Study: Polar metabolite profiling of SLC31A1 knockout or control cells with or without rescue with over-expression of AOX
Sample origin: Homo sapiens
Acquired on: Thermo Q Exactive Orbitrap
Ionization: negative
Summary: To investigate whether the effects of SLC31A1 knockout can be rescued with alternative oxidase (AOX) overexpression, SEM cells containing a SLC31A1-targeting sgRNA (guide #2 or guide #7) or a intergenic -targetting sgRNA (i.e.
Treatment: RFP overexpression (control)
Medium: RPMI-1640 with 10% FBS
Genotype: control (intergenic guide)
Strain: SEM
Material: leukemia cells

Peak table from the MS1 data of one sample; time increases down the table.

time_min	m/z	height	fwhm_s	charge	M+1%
7.03	242.029	3.5e5	24	-	-
7.03	167.005	3.0e5	22	-	-
7.03	273.073	2.3e5	31	-	-
7.03	144.030	1.7e5	60	-	-
7.03	123.015	1.2e5	24	-	-
7.03	241.036	1.2e5	38	-	-
7.03	174.041	1.2e5	19	-	-
7.03	228.997	1.2e5	9	-	-
7.03	278.013	9.7e4	15	-	-
7.03	212.003	9.5e4	21	-	-
7.03	201.088	8.7e4	13	-	-
7.03	256.046	8.6e4	6	-	-
7.03	272.041	7.6e4	4	-	-
7.03	283.046	7.4e4	16	-	-
7.03	381.970	7.4e4	4	-	-
7.03	309.083	7.3e4	7	-	-
7.03	357.047	7.1e4	9	-	-
7.04	343.068	1.3e5	24	-	-
7.04	329.052	8.8e4	12	-	-
7.05	153.020	5.3e5	10	-	-
7.05	215.020	4.7e5	40	-	-
7.05	219.051	4.2e5	30	-	-
7.05	287.058	3.7e5	25	-	-
7.05	159.030	2.8e5	31	-	-
7.05	193.024	2.8e5	24	-	-
7.05	143.035	2.6e5	33	-	-
7.05	271.046	2.1e5	19	-	-
7.05	183.988	2.0e5	33	-	-
7.05	294.994	1.8e5	25	-	-
7.05	213.041	1.7e5	21	-	-
7.05	225.041	1.6e5	33	-	-
7.05	118.030	1.4e5	60	-	-
7.05	152.036	1.1e5	13	-	-
7.05	112.999	1.0e5	48	-	-
7.05	124.988	9.6e4	15	-	-
7.05	173.034	9.4e4	9	-	-
7.05	293.176	8.8e4	38	-	-
7.05	201.982	7.7e4	21	-	-
7.07	351.012	8.2e5	54	-	-
7.07	453.089	6.7e5	24	-	-
7.07	141.020	6.7e5	22	-	-
7.07	120.070	6.1e5	16	-	-
7.07	460.079	4.3e5	19	-	-
7.07	182.995	3.4e5	49	-	-
7.07	221.031	2.1e5	34	-	-
7.07	469.084	2.1e5	23	-	-
7.07	349.078	1.8e5	33	-	-
7.07	155.035	1.5e5	39	-	-
7.07	154.003	1.5e5	22	-	-
7.07	127.040	1.4e5	42	-	-
7.07	423.079	1.4e5	6	-	-
7.07	137.105	1.3e5	33	-	-
7.07	485.078	9.8e4	22	-	-
7.07	422.005	9.5e4	4	-	-
7.07	211.025	8.3e4	10	-	-
7.07	246.062	7.9e4	9	-	-
7.07	243.032	6.9e4	24	-	-
7.07	335.043	6.6e4	4	-	-
7.07	410.056	6.6e4	7	-	-
7.09	261.033	1.2e5	27	-	-
7.10	201.041	9.4e5	57	-	-
7.10	87.009	7.8e5	9	-	-
7.10	115.059	2.6e5	16	-	-
7.10	136.041	2.2e5	64	-	-
7.10	286.062	1.1e5	19	-	-
7.10	131.024	1.0e5	15	-	-
7.10	164.028	9.2e4	9	-	-
7.10	261.175	8.9e4	14	-	-
7.10	288.062	8.2e4	9	-	-
7.10	129.031	8.0e4	7	-	-
7.10	172.958	7.1e4	12	-	-
7.10	156.030	7.1e4	13	-	-
7.12	261.091	1.0e5	27	-	-
7.12	261.085	8.7e4	22	-	-
7.12	261.039	8.0e4	21	-	-
7.12	263.066	5.6e5	24	-	-
7.12	113.024	5.2e5	24	-	-
7.12	151.061	2.4e5	16	-	-
7.12	475.070	1.3e5	16	-	-
7.12	197.996	1.2e5	7	-	-
7.12	545.113	9.2e4	14	1	48
7.15	157.124	3.8e5	87	-	-
7.15	199.171	1.9e5	51	-	-
7.15	187.098	1.6e5	36	-	-
7.15	105.015	1.5e5	12	-	-
7.15	143.072	1.4e5	58	-	-
7.15	96.009	1.3e5	55	-	-
7.15	126.020	1.2e5	47	-	-
7.15	139.998	9.8e4	13	-	-
7.15	156.996	9.5e4	16	-	-
7.15	244.986	6.8e4	4	-	-
7.15	382.965	6.7e4	12	-	-
7.17	345.084	3.5e5	30	-	-
7.17	531.117	7.8e5	22	1	23
7.17	153.020	6.1e5	21	-	-
7.17	304.037	4.4e5	17	-	-
7.17	487.095	3.6e5	21	-	-
7.17	189.022	3.4e5	12	-	-
7.17	214.036	2.6e5	21	-	-
7.17	125.025	2.5e5	63	-	-
7.17	376.078	2.4e5	18	-	-
7.17	458.903	2.0e5	6	-	-
7.17	406.044	1.9e5	9	-	-
7.17	260.054	1.5e5	21	-	-
7.17	454.093	1.4e5	22	-	-
7.17	279.036	1.3e5	10	-	-
7.17	279.073	1.2e5	17	-	-
7.17	563.108	1.1e5	21	-	-
7.17	535.111	1.1e5	19	-	-
7.17	573.092	1.0e5	30	-	-
7.17	87.045	1.0e5	27	-	-
7.17	451.073	9.5e4	18	-	-
7.17	173.046	8.3e4	7	-	-
7.17	182.046	8.2e4	19	-	-
7.17	229.083	7.9e4	21	-	-
7.17	537.111	7.8e4	4	-	-
7.17	480.088	7.2e4	23	-	-
7.20	218.036	1.1e6	16	-	-
7.20	106.023	1.0e6	22	-	-
7.20	243.051	9.4e5	33	1	11
7.20	187.025	6.0e5	36	-	-
7.20	113.024	5.3e5	24	-	-
7.20	183.030	3.9e5	36	-	-
7.20	107.024	2.8e5	21	-	-
7.20	283.265	2.1e5	66	-	-
7.20	301.069	1.6e5	18	-	-
7.20	170.046	1.5e5	24	-	-
7.20	125.007	1.4e5	57	-	-
7.20	104.991	1.2e5	26	-	-
7.20	256.237	1.2e5	58	-	-
7.20	139.051	1.2e5	26	-	-
7.20	105.048	1.2e5	19	-	-
7.20	156.001	9.9e4	13	-	-
7.20	202.044	9.5e4	15	-	-
7.20	185.046	9.3e4	18	-	-
7.20	105.024	9.2e4	6	-	-
7.20	181.015	8.8e4	24	-	-
7.20	167.035	7.5e4	10	-	-
7.20	346.087	7.1e4	16	-	-
7.20	136.994	6.8e4	18	-	-
7.22	478.089	6.7e4	10	-	-
7.22	127.004	9.2e5	31	-	-
7.22	374.079	4.0e5	18	-	-
7.22	170.994	3.9e5	27	-	-
7.22	365.036	3.3e5	42	-	-
7.22	297.047	2.6e5	21	-	-
7.22	530.121	2.1e5	19	-	-
7.22	425.058	2.0e5	18	-	-
7.22	181.070	1.9e5	13	-	-
7.22	294.055	1.8e5	41	1	32
7.22	393.068	1.7e5	21	-	-
7.22	237.125	1.3e5	57	-	-
7.22	475.090	1.3e5	23	-	-
7.22	251.041	1.2e5	20	-	-
7.22	169.062	1.1e5	15	-	-
7.22	153.031	1.0e5	12	-	-
7.22	253.003	9.0e4	12	-	-
7.22	245.078	8.8e4	18	-	-
7.22	460.901	8.3e4	22	-	-
7.22	258.062	8.1e4	21	-	-
7.22	263.058	6.8e4	7	-	-
7.22	547.113	6.6e4	21	-	-
7.25	105.023	2.1e5	15	-	-
7.25	137.025	2.0e5	67	-	-
7.25	129.056	1.5e5	61	-	-
7.25	303.072	1.1e5	42	-	-
7.25	154.996	1.0e5	6	-	-
7.25	101.061	9.7e4	45	-	-
7.25	129.092	9.5e4	36	-	-
7.27	503.086	7.8e4	21	-	-
7.27	180.067	1.4e6	15	-	-
7.27	183.000	4.4e5	47	-	-
7.27	193.036	3.1e5	40	-	-
7.27	157.087	1.3e5	51	-	-
7.27	394.992	1.0e5	7	-	-
7.27	280.983	7.4e4	29	-	-
7.27	478.098	7.2e4	7	-	-
7.30	164.989	5.4e5	50	-	-
7.30	88.988	1.9e5	60	-	-
7.30	135.057	1.8e5	63	-	-
7.30	166.055	1.8e5	48	-	-
7.30	131.018	1.3e5	9	-	-
7.30	189.091	1.0e5	12	-	-
7.30	207.034	9.8e4	23	-	-
7.30	167.035	8.9e4	8	-	-
7.30	423.080	7.5e4	4	-	-
7.30	347.026	7.2e4	21	-	-
7.32	87.009	8.8e5	16	-	-
7.32	154.003	1.4e5	14	-	-
7.32	197.996	1.2e5	15	-	-
7.32	225.004	9.1e4	11	-	-
7.32	152.036	9.0e4	20	-	-
7.32	364.040	7.7e4	20	-	-
7.32	185.112	7.0e4	12	-	-
7.32	134.025	6.7e4	12	-	-
7.34	476.086	3.5e5	24	-	-
7.34	593.119	1.1e5	18	-	-
7.35	206.031	1.3e6	33	-	-
7.35	149.046	6.0e5	27	-	-
7.35	102.020	3.3e5	61	-	-
7.35	471.100	1.1e5	24	-	-
7.35	114.020	1.0e5	39	-	-
7.35	784.155	9.7e4	8	-	-
7.35	211.025	7.9e4	9	-	-
7.35	195.030	7.2e4	9	-	-
7.35	254.016	6.9e4	8	-	-
7.37	111.009	1.2e6	38	-	-
7.37	99.009	1.2e6	29	-	-
7.37	259.046	7.9e5	47	-	-
7.37	162.041	7.5e5	38	-	-
7.37	233.048	4.6e5	23	-	-
7.37	479.085	2.9e5	30	-	-
7.37	320.044	2.2e5	23	-	-
7.37	575.108	1.7e5	19	1	24
7.37	153.990	1.3e5	14	-	-
7.37	157.014	1.2e5	44	-	-
7.37	139.005	1.2e5	18	-	-
7.37	219.015	8.5e4	11	-	-
7.37	423.059	7.9e4	12	-	-
7.37	172.958	7.5e4	8	-	-
7.40	98.025	2.2e5	58	-	-
7.40	325.998	1.9e5	18	-	-
7.40	171.067	9.6e4	20	-	-
7.40	269.030	9.2e4	8	-	-
7.40	293.069	8.1e4	12	-	-
7.40	125.002	7.6e4	6	-	-
7.40	129.031	7.3e4	6	-	-
7.40	515.089	7.3e4	26	-	-
7.40	136.994	6.9e4	23	-	-
7.40	486.112	6.7e4	11	-	-
7.42	474.088	1.5e5	20	-	-
7.42	216.015	1.4e5	51	-	-
7.42	224.003	9.4e4	8	-	-
7.42	169.008	7.7e4	9	-	-
7.45	364.054	1.6e5	21	-	-
7.45	118.015	1.4e5	39	-	-
7.45	398.059	1.2e5	26	-	-
7.45	153.031	1.0e5	11	-	-
7.45	404.045	8.0e4	23	-	-
7.45	123.015	7.5e4	12	-	-
7.47	87.009	9.7e5	20	-	-
7.47	74.025	2.0e5	69	-	-
7.47	401.057	1.8e5	40	-	-
7.47	270.946	1.2e5	11	-	-
7.47	347.062	1.1e5	32	-	-
7.47	419.064	1.1e5	17	-	-
7.47	112.012	9.2e4	18	-	-
7.47	523.075	8.6e4	15	-	-
7.47	212.003	6.8e4	12	-	-
7.49	382.064	2.6e5	20	-	-
7.49	437.075	1.1e5	18	-	-
7.49	405.086	7.5e4	18	-	-
7.49	505.065	7.3e4	18	-	-
7.50	229.987	6.2e5	3	-	-
7.50	308.981	3.5e5	3	1	15
7.50	276.988	2.5e5	3	-	-
7.50	229.036	2.2e5	26	-	-
7.50	127.999	2.1e5	47	-	-
7.50	260.993	2.1e5	5	-	-
7.50	272.944	1.8e5	10	-	-
7.50	197.977	1.1e5	12	-	-
7.50	304.049	1.1e5	21	-	-
7.50	303.975	1.1e5	6	-	-
7.50	273.977	9.8e4	5	-	-
7.50	151.995	9.1e4	24	-	-
7.50	176.020	8.9e4	29	-	-
7.50	228.013	8.8e4	8	-	-
7.50	584.979	7.1e4	3	-	-
7.52	76.970	3.4e5	39	-	-
7.52	189.052	2.1e5	36	-	-
7.52	95.980	2.0e5	41	-	-
7.52	199.991	1.7e5	61	-	-
7.52	161.036	1.5e5	61	-	-
7.52	381.079	1.4e5	25	-	-
7.52	381.031	1.3e5	18	-	-
7.52	197.996	1.2e5	9	-	-
7.52	233.067	1.1e5	5	-	-
7.52	366.998	1.0e5	6	-	-
7.52	325.067	8.7e4	27	-	-
7.52	408.060	8.2e4	11	-	-
7.52	201.982	8.0e4	12	-	-
7.52	185.082	7.0e4	23	-	-
7.55	403.062	2.7e5	17	-	-
7.55	272.089	1.4e5	18	-	-
7.55	135.945	1.3e5	45	-	-
7.55	154.003	1.2e5	12	-	-
7.55	251.998	8.5e4	17	-	-
7.55	168.013	8.3e4	26	-	-
7.55	122.007	8.3e4	9	-	-
7.55	391.069	7.1e4	6	-	-
7.55	389.054	6.8e4	12	-	-
7.57	571.077	1.3e5	14	1	31
7.57	349.059	1.0e5	27	-	-
7.58	433.081	1.2e6	14	1	17
7.58	432.084	3.2e5	12	-	-
7.58	378.050	3.1e5	15	-	-
7.58	351.075	1.5e5	14	-	-
7.58	278.041	1.5e5	15	1	29
7.58	130.051	1.3e5	45	-	-
7.58	377.053	1.2e5	17	-	-
7.58	301.057	1.2e5	30	-	-
7.58	379.069	9.1e4	23	-	-
7.58	321.064	7.1e4	14	-	-
7.60	219.176	2.3e5	54	-	-
7.60	110.025	2.0e5	70	-	-
7.60	179.056	1.4e5	30	-	-
7.60	164.057	8.1e4	18	-	-
7.60	405.048	8.1e4	15	-	-
7.60	171.067	7.5e4	9	-	-
7.60	82.030	7.4e4	8	-	-
7.60	344.978	7.3e4	14	-	-
7.63	419.085	2.7e5	26	1	18
7.63	100.040	2.2e5	50	-	-
7.63	262.057	1.6e5	24	-	-
7.63	336.074	9.3e4	12	-	-
7.63	476.074	7.9e4	16	-	-
7.63	347.043	6.7e4	5	-	-
7.65	80.965	1.0e6	45	-	-
7.65	391.089	5.9e5	24	-	-
7.65	276.041	4.1e5	18	-	-
7.65	319.068	4.1e5	24	-	-
7.65	477.070	3.3e5	19	-	-
7.65	495.080	2.4e5	14	1	20
7.65	331.049	2.1e5	31	-	-
7.65	375.057	1.7e5	18	-	-
7.65	153.067	1.7e5	11	-	-
7.65	333.084	1.6e5	29	-	-
7.65	96.977	1.4e5	38	-	-
7.65	390.049	1.2e5	20	-	-
7.65	465.071	1.1e5	14	-	-
7.65	475.054	8.9e4	12	-	-
7.65	448.079	8.7e4	8	-	-
7.65	226.018	8.7e4	9	-	-
7.65	179.020	8.4e4	8	-	-
7.65	402.992	7.5e4	11	-	-
7.65	309.083	7.1e4	8	-	-
7.67	381.049	7.0e5	15	1	11
7.67	445.100	1.1e5	35	-	-
7.68	191.056	5.2e5	12	-	-
7.68	362.042	5.0e5	17	-	-
7.68	71.014	4.3e5	26	-	-
7.68	362.055	4.3e5	17	-	-
7.68	363.075	4.3e5	10	1	13
7.68	327.048	2.6e5	11	-	-
7.68	380.052	2.2e5	14	-	-
7.68	93.035	1.6e5	38	-	-
7.68	173.046	1.6e5	15	-	-
7.68	362.079	1.3e5	11	-	-
7.68	87.045	1.2e5	23	-	-
7.68	128.983	9.6e4	9	-	-
7.68	388.089	9.5e4	14	-	-
7.68	351.039	8.9e4	14	-	-
7.68	169.008	8.3e4	9	-	-
7.68	333.028	8.0e4	9	-	-
7.68	467.085	7.9e4	6	-	-
7.68	295.886	7.1e4	14	-	-
7.68	348.039	7.0e4	11	-	-
7.70	145.014	1.1e6	55	-	-
7.70	91.022	3.9e5	47	-	-
7.70	295.068	2.2e5	16	-	-
7.70	283.068	2.1e5	18	-	-
7.70	132.038	1.8e5	9	-	-
7.70	361.058	1.5e5	12	-	-
7.70	192.040	1.5e5	26	-	-
7.70	247.995	9.8e4	9	-	-
7.70	84.009	9.6e4	29	-	-
7.70	202.044	9.5e4	21	-	-
7.70	232.046	7.5e4	6	-	-
7.70	339.058	7.0e4	12	-	-
7.70	132.019	6.9e4	11	-	-
7.72	389.074	5.3e5	31	1	21
7.72	395.065	1.3e5	14	-	-
7.73	165.020	3.6e5	58	-	-
7.73	223.046	2.7e5	29	-	-
7.73	263.041	2.7e5	29	-	-
7.73	287.053	2.7e5	12	1	6
7.73	356.056	2.7e5	21	-	-
7.73	349.015	2.7e5	13	1	20
7.73	353.009	2.4e5	15	1	11
7.73	111.020	1.9e5	20	-	-
7.73	380.065	1.5e5	14	-	-
7.73	345.028	1.4e5	14	-	-
7.73	258.023	1.3e5	7	-	-
7.73	204.052	1.3e5	9	-	-
7.73	372.079	1.2e5	15	-	-
7.73	213.041	1.1e5	11	-	-
7.73	363.057	1.1e5	15	-	-
7.73	392.093	1.0e5	33	-	-
7.73	229.959	1.0e5	18	-	-
7.73	255.063	9.2e4	14	-	-
7.73	455.086	8.4e4	9	-	-
7.73	234.034	8.2e4	9	-	-
7.73	360.095	7.2e4	15	-	-
7.73	421.043	6.7e4	8	-	-
7.75	249.062	5.9e5	17	1	13
7.75	162.969	3.2e5	11	-	-
7.75	425.095	2.7e5	18	-	-
7.75	228.000	2.3e5	16	-	-
7.75	160.992	2.2e5	20	-	-
7.75	205.036	1.1e5	21	-	-
